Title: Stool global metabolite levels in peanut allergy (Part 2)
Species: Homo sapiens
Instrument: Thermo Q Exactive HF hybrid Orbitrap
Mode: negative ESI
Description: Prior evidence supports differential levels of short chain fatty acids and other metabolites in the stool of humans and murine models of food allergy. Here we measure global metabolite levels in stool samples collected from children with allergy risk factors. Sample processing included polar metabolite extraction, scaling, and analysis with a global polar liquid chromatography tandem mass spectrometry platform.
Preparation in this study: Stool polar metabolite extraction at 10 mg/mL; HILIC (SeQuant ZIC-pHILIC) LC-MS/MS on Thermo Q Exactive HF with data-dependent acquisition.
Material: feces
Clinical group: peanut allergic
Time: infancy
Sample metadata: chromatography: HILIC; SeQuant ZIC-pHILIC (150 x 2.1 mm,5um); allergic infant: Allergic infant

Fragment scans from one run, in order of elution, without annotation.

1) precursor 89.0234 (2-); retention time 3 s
58.9376 1
71.0130 3
86.3664 1
87.0076 2
89.0235 100

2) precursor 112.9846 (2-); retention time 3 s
68.9948 100
112.9848 9

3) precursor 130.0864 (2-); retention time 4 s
54.1279 1
58.9351 1
80.6943 1
84.1367 1
84.2957 1
86.3645 1
88.2601 1
92.5788 1
102.0070 1
130.0866 100

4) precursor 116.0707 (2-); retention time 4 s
64.4163 1
77.9456 2
84.8086 1
85.3236 1
93.1537 1
107.9681 1
108.0045 1
116.0709 100
133.0339 1
133.0439 1

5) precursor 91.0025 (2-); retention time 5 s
58.9354 9
59.0126 30
74.9898 100
77.1802 8
77.9426 10
80.4862 7
84.1861 9
86.3611 10
93.0005 71
101.8826 8

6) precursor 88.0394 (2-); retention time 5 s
54.1264 2
54.1289 1
58.9365 2
67.7098 1
77.9435 2
84.8456 2
84.8629 1
84.9267 1
88.0395 100

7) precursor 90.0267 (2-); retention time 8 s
54.1290 6
57.6822 6
77.3606 6
77.7809 8
77.8134 6
77.9472 6
80.8354 6
84.6868 8
86.3661 7
90.0267 100

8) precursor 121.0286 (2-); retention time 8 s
59.0126 1
71.0123 3
77.8487 1
77.9405 1
85.1484 1
93.0330 5
97.7937 1
108.0201 2
121.0287 100
133.1031 1

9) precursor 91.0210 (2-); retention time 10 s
59.0128 12
59.9663 10
74.9898 100
75.9613 4
91.0212 19
93.0004 70

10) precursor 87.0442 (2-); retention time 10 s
54.1247 3
77.7931 3
84.1452 3
84.1697 3
84.1746 3
84.1803 3
87.0441 100
96.2233 4
101.9600 3
102.7660 2

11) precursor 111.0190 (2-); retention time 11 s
70.6964 5
73.7123 3
80.4591 4
84.1566 5
84.1616 5
84.1828 4
88.1203 4
96.2254 3
111.0192 100
121.7888 4

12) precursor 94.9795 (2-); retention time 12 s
76.9690 100
94.9797 40

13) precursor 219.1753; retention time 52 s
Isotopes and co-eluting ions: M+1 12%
58.9363 1
77.0409 1
77.1050 1
182.8298 1
203.1443 1
219.1757 100

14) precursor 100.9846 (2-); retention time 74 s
56.9947 100
60.9921 47
76.5108 6
76.6497 5
76.7326 5
76.9206 7
83.7995 5
86.3719 6
91.9374 5
107.8893 7

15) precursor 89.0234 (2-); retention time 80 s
62.7241 1
68.1381 1
71.0127 2
83.0671 2
83.1027 1
87.0084 2
89.0235 100
96.2307 1
100.7573 1
105.9047 1

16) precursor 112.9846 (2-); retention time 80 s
68.9947 100
112.9846 6

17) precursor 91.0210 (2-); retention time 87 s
59.9662 12
74.9898 100
75.9612 5
91.0212 20
93.0004 70

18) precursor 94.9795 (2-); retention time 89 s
76.9690 100
94.9797 42

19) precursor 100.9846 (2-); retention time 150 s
54.1308 5
56.9947 100
59.9287 5
60.9921 64
73.0955 6
73.3326 5
76.3340 6
83.4242 6
86.3710 6
107.8889 7

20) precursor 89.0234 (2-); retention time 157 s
70.6974 2
73.3516 2
76.4753 2
76.5464 2
76.5759 2
76.5952 2
77.9432 2
83.6686 2
89.0235 100
96.2247 2

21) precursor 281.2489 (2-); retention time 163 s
96.9592 4
281.2493 100
300.3352 1

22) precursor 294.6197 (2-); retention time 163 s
79.9564 28
80.9641 2
106.9799 2
124.0064 1
149.0602 6
229.0178 4
294.6201 100
360.2224 8

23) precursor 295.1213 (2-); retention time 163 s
79.9564 25
80.9642 2
96.9592 5
106.9799 2
149.0604 4
229.0177 3
295.1219 100
300.3510 2
360.2232 3
361.2255 5

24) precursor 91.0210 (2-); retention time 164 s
59.9663 12
74.9898 100
75.9611 4
91.0212 18
93.0004 67

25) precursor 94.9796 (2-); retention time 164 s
76.9690 100
94.9797 42

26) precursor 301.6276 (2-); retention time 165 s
79.9564 42
80.9643 4
96.9593 3
106.9799 3
124.0067 2
163.0762 2
301.6282 100
360.2226 11

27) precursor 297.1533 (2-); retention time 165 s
79.9563 4
119.0493 6
183.0118 42
197.0274 3
297.1537 100
300.3509 3

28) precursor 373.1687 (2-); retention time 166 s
59.0128 100
79.9559 10
87.0072 11
111.0079 30
112.9872 27
283.2656 23
300.3233 9
300.3665 24
311.1673 12
313.1463 6

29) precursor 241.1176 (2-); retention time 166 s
79.9564 25
121.0649 1
149.0602 9
175.0761 2
229.0180 5
241.1179 100
253.2172 5
300.3710 2
381.1736 1
402.2776 3

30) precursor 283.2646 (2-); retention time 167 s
183.0124 1
283.2646 100
300.3501 3

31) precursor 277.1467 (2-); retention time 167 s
74.0234 2
79.9564 31
163.0761 4
277.1469 100
300.3603 3
311.2598 3
474.3358 3

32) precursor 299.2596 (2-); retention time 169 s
79.9561 1
96.9591 1
185.0065 1
299.2598 100

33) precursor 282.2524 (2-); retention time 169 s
96.9589 1
282.2526 100
300.3266 1
300.3684 2

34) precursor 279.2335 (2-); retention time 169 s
79.9564 11
80.9640 1
96.9592 27
279.2335 100
300.3516 2

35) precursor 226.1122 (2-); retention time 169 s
79.9562 2
96.9592 26
226.1124 100
311.1322 2
355.2650 5

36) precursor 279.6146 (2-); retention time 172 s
79.9564 15
80.9643 2
96.9592 36
279.6152 100

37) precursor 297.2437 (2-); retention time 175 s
79.9564 6
96.9593 11
119.0494 8
183.0119 42
185.1181 10
197.0278 2
297.2440 100
300.3643 4

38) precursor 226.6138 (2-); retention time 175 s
79.9564 2
96.9592 27
98.9551 2
226.6141 100
312.1369 1
356.2686 5

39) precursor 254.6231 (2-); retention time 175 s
74.0238 50
79.9564 4
96.9592 53
254.6236 100

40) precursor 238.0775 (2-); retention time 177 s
79.9564 3
96.9592 56
238.0779 100
379.1954 6

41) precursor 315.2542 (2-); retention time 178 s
59.0126 1
79.9563 4
95.9509 1
96.9592 5
141.1275 1
297.2436 2
300.3515 2
315.2546 100

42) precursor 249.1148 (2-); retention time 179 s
79.9563 28
149.0603 8
229.0178 4
249.1155 100
269.2123 4
300.3510 3
418.2729 1

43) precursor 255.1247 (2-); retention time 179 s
74.0238 69
75.0269 5
79.9564 8
95.9513 4
96.9592 100
205.0885 13
225.1038 5
300.3431 6
436.2255 35

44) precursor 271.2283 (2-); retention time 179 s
79.9560 1
253.2175 1
271.2285 100

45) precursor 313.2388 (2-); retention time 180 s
96.9592 3
99.0807 1
129.0912 3
171.1028 1
183.1387 5
201.1132 10
277.2173 1
295.2286 4
300.3506 2
313.2393 100

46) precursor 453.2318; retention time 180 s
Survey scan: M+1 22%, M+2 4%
79.9564 5
96.9592 74
453.2327 100

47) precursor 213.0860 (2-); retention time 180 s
79.9564 100
163.0759 23
183.1389 8
213.0862 87
346.2156 30

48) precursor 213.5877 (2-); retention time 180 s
79.9564 100
81.9523 7
163.0760 15
164.0792 13
183.1386 4
213.5878 90
347.2192 28

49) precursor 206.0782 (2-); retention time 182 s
79.9564 54
149.0603 13
175.0758 4
183.1389 12
206.0784 100
229.0179 8
255.0340 5
300.3597 6
332.2001 11

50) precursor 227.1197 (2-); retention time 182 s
79.9564 2
96.9591 20
98.9549 7
98.9631 1
227.1184 100
300.3518 1
313.1513 2
355.2650 1
357.2763 2

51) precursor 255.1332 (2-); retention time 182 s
74.0238 18
79.9564 4
96.9592 34
205.0894 2
255.1316 100
300.3417 2
436.2256 9

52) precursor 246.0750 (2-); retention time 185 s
79.9564 16
80.9642 4
96.9592 24
246.0753 100
395.1902 2

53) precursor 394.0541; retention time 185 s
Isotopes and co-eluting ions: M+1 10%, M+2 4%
57.9746 20
164.0045 100
243.9622 45
394.0544 69

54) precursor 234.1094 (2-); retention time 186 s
59.0127 4
74.0233 2
79.9564 6
96.9592 25
98.9545 2
234.1093 100
371.2557 2
395.1534 2
409.2071 5

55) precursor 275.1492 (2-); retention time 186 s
79.9563 2
95.9513 3
96.9591 9
275.1499 100

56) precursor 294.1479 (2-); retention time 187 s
79.9563 20
120.0811 16
124.0761 45
255.1507 72
257.1667 33
287.1409 51
289.1565 38
294.1479 100
376.2392 10
420.2294 15

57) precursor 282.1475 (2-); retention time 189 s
59.0128 42
68.9972 38
79.9565 6
96.9594 6
230.1421 100
230.6438 7
243.1319 16
252.1372 57
261.1425 13
391.2866 39

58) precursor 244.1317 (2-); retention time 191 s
59.0127 100
68.9972 67
72.9917 15
73.0285 16
75.0074 15
87.0078 100
112.9872 29
156.1146 12
192.1250 11
214.1211 58

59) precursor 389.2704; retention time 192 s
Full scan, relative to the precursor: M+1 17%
389.2708 100

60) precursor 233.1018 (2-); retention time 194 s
79.9564 6
96.9592 100
129.0546 5
233.1036 62

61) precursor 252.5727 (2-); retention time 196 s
79.9564 78
80.9642 6
106.9799 4
252.5730 100
262.1122 29
425.1891 8

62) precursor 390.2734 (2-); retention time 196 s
390.2742 100

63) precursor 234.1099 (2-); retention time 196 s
79.9563 2
86.0602 2
96.9591 24
98.0601 2
147.0445 3
164.0713 11
234.1103 100
371.2594 3

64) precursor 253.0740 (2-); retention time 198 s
79.9564 100
80.9642 13
96.9591 48
147.0809 5
191.1078 6
209.1184 8
262.1124 14
263.1156 13
426.1919 7

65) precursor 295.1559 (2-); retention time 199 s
95.0368 10
120.0811 26
124.0760 86
245.1662 11
253.1714 9
257.1665 73
289.1564 54
295.1563 100
422.2461 16
466.2360 13

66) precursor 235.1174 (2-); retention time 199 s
79.9564 3
95.9511 1
96.9592 16
98.9546 3
98.9629 1
165.0750 1
220.1469 1
235.1170 100
329.1445 1
373.2715 1

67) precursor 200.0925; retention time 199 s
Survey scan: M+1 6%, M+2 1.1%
79.9564 7
93.0336 7
94.0370 7
128.1073 6
130.0866 72
156.1025 100

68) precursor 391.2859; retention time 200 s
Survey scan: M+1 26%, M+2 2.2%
391.2865 100

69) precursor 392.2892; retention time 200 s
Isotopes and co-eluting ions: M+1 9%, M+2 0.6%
392.2900 100

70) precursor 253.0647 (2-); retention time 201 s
79.9564 26
80.9642 6
96.9592 24
209.1184 2
253.0654 100
262.1125 2
263.1152 2
409.1702 2
426.1909 1

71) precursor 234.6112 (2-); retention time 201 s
79.9563 2
96.9592 35
98.9550 2
234.6116 100
372.2632 4

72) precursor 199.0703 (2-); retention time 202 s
79.9564 63
93.0336 100
163.0759 17

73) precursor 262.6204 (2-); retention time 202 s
74.0238 36
79.9565 3
96.9592 40
219.1389 2
240.6252 2
262.6211 100
451.2175 16

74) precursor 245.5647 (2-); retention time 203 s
79.9564 43
80.9643 4
96.9591 14
106.9800 3
149.0604 5
165.9787 2
229.0181 6
245.5652 100
262.1124 17
411.1716 2

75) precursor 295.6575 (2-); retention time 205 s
120.0811 20
124.0760 67
125.0795 19
257.1665 38
258.1696 35
289.1565 26
290.1597 27
295.6579 100
423.2492 11
467.2393 9

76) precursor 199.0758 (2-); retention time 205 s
79.9564 100
93.0337 67
163.0760 29
199.0750 93

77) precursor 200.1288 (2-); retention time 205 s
79.9564 11
81.9522 13
93.0336 14
94.0370 14
130.0866 100
156.1025 61
156.1388 7
163.0760 4
200.1290 68

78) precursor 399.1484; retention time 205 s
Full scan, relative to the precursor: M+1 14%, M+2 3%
79.9564 48
80.9642 3
150.0682 2
163.0759 7
243.0337 3
319.1922 2
399.1492 100

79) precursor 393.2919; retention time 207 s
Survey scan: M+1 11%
79.9565 2
393.2931 100

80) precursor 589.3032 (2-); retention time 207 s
120.0810 42
124.0760 23
164.0712 11
243.1507 19
253.1714 11
257.1666 11
289.1563 16
376.2403 23
420.2303 11
589.3044 100

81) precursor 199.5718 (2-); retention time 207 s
79.9564 100
81.9521 8
93.0336 6
130.0865 10
156.1020 15
163.0760 17
164.0794 15
199.5721 46
318.1839 5
319.1878 35

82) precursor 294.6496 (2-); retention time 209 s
95.0367 12
120.0811 36
123.0684 18
124.0761 100
245.1666 11
253.1718 14
255.1511 14
257.1664 55
289.1567 40
294.6505 45

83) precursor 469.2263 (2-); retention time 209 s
79.9564 5
96.9592 90
469.2279 100

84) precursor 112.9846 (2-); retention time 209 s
68.9948 100
112.9847 6

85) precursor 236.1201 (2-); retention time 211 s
79.9564 1
81.9521 1
96.9592 8
98.9547 9
98.9630 2
236.1185 100
331.1424 1
373.2738 1

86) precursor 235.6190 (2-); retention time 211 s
79.9564 1
95.9512 1
96.9592 16
98.9550 1
235.6195 100
330.1466 1
374.2790 1

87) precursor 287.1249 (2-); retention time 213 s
74.0237 14
86.0237 8
104.0344 12
112.0269 8
182.0820 28
207.0664 8
213.1245 13
225.1246 20
257.1147 60
287.1254 100

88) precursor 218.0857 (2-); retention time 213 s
59.0125 6
112.0760 12
118.0652 7
126.0916 14
148.0432 86
170.0819 63
172.0975 8
174.0564 14
218.0857 100

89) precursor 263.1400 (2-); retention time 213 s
74.0237 5
79.9565 4
96.9592 7
115.0869 22
116.0708 5
127.0869 5
147.0447 7
164.0715 5
219.1341 3
263.1418 100

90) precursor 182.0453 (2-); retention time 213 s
108.0446 34
138.0554 100
182.0456 62

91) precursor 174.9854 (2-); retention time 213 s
68.9947 67
112.9847 100

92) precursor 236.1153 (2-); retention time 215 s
79.9564 1
81.9520 1
88.0397 1
95.9513 1
96.9592 8
98.9551 9
98.9630 2
236.1184 100
331.1433 1

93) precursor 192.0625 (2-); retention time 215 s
79.9564 100
149.0602 28
155.1074 11
192.0627 93
229.0183 8
304.1690 21

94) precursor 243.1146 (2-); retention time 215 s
59.0126 1
74.0234 1
79.9565 2
88.0394 1
96.9592 22
129.1022 1
130.0867 11
199.1815 10
225.1139 1
243.1151 100

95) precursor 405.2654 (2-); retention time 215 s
67.0176 1
69.0333 1
123.0807 2
405.2660 100

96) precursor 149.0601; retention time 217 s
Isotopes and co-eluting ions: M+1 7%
58.9409 1
67.0544 1
77.9521 1
105.0701 12
107.8893 1
149.0602 100

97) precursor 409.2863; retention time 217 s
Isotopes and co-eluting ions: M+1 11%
69.0336 1
391.2833 1
409.2879 100

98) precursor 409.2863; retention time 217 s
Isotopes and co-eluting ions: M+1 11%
69.0337 1
391.2842 1
409.2878 100

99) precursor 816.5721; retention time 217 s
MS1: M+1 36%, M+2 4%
407.2814 98
408.2849 100
816.5740 45

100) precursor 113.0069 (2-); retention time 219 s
68.9947 100

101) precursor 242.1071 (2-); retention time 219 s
79.9565 3
94.0286 1
96.9592 22
242.1077 100
343.1230 1
387.2556 2

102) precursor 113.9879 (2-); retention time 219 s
68.9947 100
69.9981 100
113.9881 12

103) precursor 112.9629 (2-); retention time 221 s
68.9948 100

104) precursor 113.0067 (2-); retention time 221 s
68.9948 100

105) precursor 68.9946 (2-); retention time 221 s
68.9948 100

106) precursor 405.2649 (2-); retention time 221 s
123.0807 2
287.2024 1
405.2658 100

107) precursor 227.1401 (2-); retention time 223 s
66.0337 2
82.0653 5
96.0442 3
112.0753 2
114.0552 35
183.1378 2
227.1409 100

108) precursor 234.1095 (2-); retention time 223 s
79.9564 2
96.9592 32
234.1100 100

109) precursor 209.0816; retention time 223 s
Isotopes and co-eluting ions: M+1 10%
91.0544 39
135.0443 4
147.0448 9
155.0011 2
163.0398 9
165.0553 24
191.0712 4
209.0821 100

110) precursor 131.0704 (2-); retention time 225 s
69.0336 3
85.0649 80
131.0707 100

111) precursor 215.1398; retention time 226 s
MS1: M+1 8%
79.9562 2
116.0709 12
171.1499 18
215.1403 100

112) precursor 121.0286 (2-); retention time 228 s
91.0177 1
92.0255 2
93.0335 2
95.0123 1
108.0206 3
121.0287 100

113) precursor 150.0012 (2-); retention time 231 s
108.0446 1
122.0063 1
150.0013 100

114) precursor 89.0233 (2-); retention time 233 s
64.4192 2
78.3856 2
79.4915 2
83.0226 2
83.1734 2
83.1791 2
86.3695 2
89.0234 100
91.3036 2
107.8857 2

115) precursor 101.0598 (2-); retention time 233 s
56.9944 10
60.9918 8
64.4208 2
69.4481 2
77.9475 2
78.7894 2
82.3877 2
91.7157 2
101.0599 100
107.8883 2

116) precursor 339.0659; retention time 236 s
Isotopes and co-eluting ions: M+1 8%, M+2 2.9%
79.9564 4
84.0082 3
97.0398 3
124.0394 2
125.0349 20
153.0664 9
259.1093 19
339.0664 100

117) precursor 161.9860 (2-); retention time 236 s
77.9645 16
82.0288 100
161.9861 56

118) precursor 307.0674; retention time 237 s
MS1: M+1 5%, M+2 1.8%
59.0128 32
68.9971 5
73.0284 9
87.0077 8
112.9871 68
161.0449 6
187.0246 100
